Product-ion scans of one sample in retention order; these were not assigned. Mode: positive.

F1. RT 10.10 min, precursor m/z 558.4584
<pre>
137.095 = 3
140.071 = 5
147.036 = 5
150.084 = 7
151.073 = 4
165.090 = 16
201.074 = 4
242.197 = 4
246.149 = 6
258.156 = 3
264.264 = 5
274.152 = 4
283.239 = 9
292.155 = 9
367.277 = 4
399.236 = 6
421.363 = 3
472.798 = 4
474.965 = 4
512.446 = 7
513.462 = 4
542.313 = 3
555.115 = 5
555.472 = 4
556.389 = 8
556.489 = 5
556.770 = 4
558.456 = 100
</pre>

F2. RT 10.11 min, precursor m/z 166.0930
<pre>
83.059 = 43
84.043 = 14
124.053 = 14
124.084 = 100
125.080 = 8
139.081 = 11
148.087 = 11
</pre>

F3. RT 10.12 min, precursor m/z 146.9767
<pre>
87.018 = 9
103.046 = 7
121.963 = 6
123.962 = 100
133.958 = 50
144.979 = 5
146.979 = 75
</pre>

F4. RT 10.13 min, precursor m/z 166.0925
<pre>
95.926 = 10
123.088 = 7
124.058 = 7
124.085 = 100
125.065 = 5
166.096 = 71
</pre>

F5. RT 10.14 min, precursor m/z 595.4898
<pre>
111.115 = 10
117.087 = 7
140.065 = 7
164.092 = 9
165.083 = 7
175.868 = 10
177.089 = 10
216.920 = 5
266.245 = 8
297.254 = 14
310.312 = 14
312.223 = 8
339.300 = 12
339.346 = 5
340.340 = 6
363.263 = 5
369.142 = 8
452.302 = 7
535.474 = 6
574.523 = 7
592.554 = 9
593.374 = 7
593.483 = 13
595.493 = 100
</pre>

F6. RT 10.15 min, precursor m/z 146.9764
<pre>
120.077 = 5
121.963 = 10
123.963 = 100
133.960 = 12
145.073 = 7
146.977 = 8
</pre>

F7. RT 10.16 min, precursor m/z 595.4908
<pre>
159.116 = 4
178.085 = 5
195.143 = 6
253.136 = 3
263.273 = 4
302.041 = 3
312.300 = 7
324.206 = 4
339.295 = 3
404.114 = 3
441.366 = 3
459.377 = 3
538.528 = 3
562.234 = 3
575.492 = 3
580.434 = 3
592.445 = 3
592.474 = 3
593.344 = 7
593.463 = 9
593.519 = 4
593.590 = 5
593.941 = 4
595.489 = 100
</pre>

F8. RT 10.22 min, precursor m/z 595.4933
<pre>
123.094 = 5
158.977 = 5
164.108 = 3
165.090 = 5
177.108 = 6
402.308 = 7
443.301 = 4
483.477 = 5
487.426 = 4
496.324 = 5
509.274 = 4
547.351 = 4
552.044 = 5
591.478 = 4
592.352 = 4
592.497 = 6
592.667 = 5
593.347 = 11
593.477 = 45
595.490 = 100
</pre>

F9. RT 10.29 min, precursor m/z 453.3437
<pre>
187.035 = 100
188.041 = 12
205.052 = 20
239.156 = 18
282.803 = 15
313.250 = 18
451.220 = 23
</pre>

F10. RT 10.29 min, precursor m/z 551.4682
<pre>
120.085 = 5
123.065 = 6
124.075 = 8
189.128 = 6
414.326 = 8
427.325 = 5
492.405 = 5
510.503 = 5
548.327 = 6
548.461 = 5
548.526 = 6
549.334 = 10
551.467 = 100
</pre>

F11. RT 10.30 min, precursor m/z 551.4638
<pre>
83.085 = 3
101.068 = 4
107.085 = 4
124.089 = 4
145.098 = 3
165.085 = 4
169.099 = 4
204.179 = 2
209.130 = 4
246.145 = 4
248.978 = 3
280.226 = 4
312.293 = 3
372.276 = 3
381.160 = 4
417.352 = 4
428.422 = 4
431.193 = 3
534.436 = 3
548.313 = 2
549.353 = 6
549.435 = 3
551.466 = 100
</pre>

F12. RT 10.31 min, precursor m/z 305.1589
<pre>
91.053 = 23
105.001 = 8
155.962 = 7
158.974 = 6
190.018 = 5
212.230 = 15
213.244 = 8
214.870 = 7
275.022 = 7
275.043 = 6
303.148 = 8
305.156 = 100
</pre>

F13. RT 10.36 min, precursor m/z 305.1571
<pre>
92.053 = 5
113.058 = 5
129.068 = 5
157.977 = 5
158.972 = 4
159.978 = 2
190.017 = 5
212.242 = 4
213.240 = 3
275.031 = 10
305.154 = 100
</pre>

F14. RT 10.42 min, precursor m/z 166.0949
<pre>
84.041 = 5
120.075 = 4
124.085 = 100
125.074 = 10
149.064 = 5
149.090 = 5
166.097 = 34
</pre>

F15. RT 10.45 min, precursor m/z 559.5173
<pre>
88.043 = 14
160.968 = 10
165.087 = 19
186.808 = 5
187.140 = 7
326.186 = 8
335.304 = 6
336.249 = 7
412.418 = 9
445.276 = 8
498.983 = 9
505.389 = 6
512.462 = 6
514.355 = 11
515.310 = 9
554.655 = 7
556.272 = 6
557.523 = 7
559.517 = 100
</pre>

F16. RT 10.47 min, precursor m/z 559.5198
<pre>
130.062 = 5
151.074 = 3
165.087 = 8
175.072 = 5
207.062 = 6
215.184 = 5
455.198 = 4
469.317 = 3
515.319 = 8
516.326 = 6
520.809 = 4
549.318 = 4
556.413 = 3
557.349 = 4
557.439 = 8
557.535 = 7
559.518 = 100
</pre>

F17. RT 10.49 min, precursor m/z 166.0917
<pre>
83.060 = 4
124.086 = 40
125.080 = 7
148.083 = 7
166.096 = 100
</pre>

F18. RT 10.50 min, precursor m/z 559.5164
<pre>
123.885 = 2
125.083 = 1
144.098 = 2
165.086 = 6
183.061 = 1
196.090 = 2
197.135 = 1
209.120 = 1
216.074 = 1
266.218 = 1
271.172 = 2
340.983 = 1
420.360 = 2
457.274 = 1
500.870 = 2
509.220 = 1
513.293 = 2
513.370 = 1
541.394 = 3
543.456 = 1
548.547 = 2
551.086 = 1
553.066 = 1
556.499 = 2
556.546 = 1
557.489 = 2
557.885 = 1
559.519 = 100
</pre>

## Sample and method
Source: Homo sapiens
Mass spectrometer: maXis
Study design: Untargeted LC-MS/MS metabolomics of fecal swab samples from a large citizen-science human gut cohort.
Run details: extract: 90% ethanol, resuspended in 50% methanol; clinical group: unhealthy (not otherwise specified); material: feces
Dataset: AmericanGut3K dataset
MassIVE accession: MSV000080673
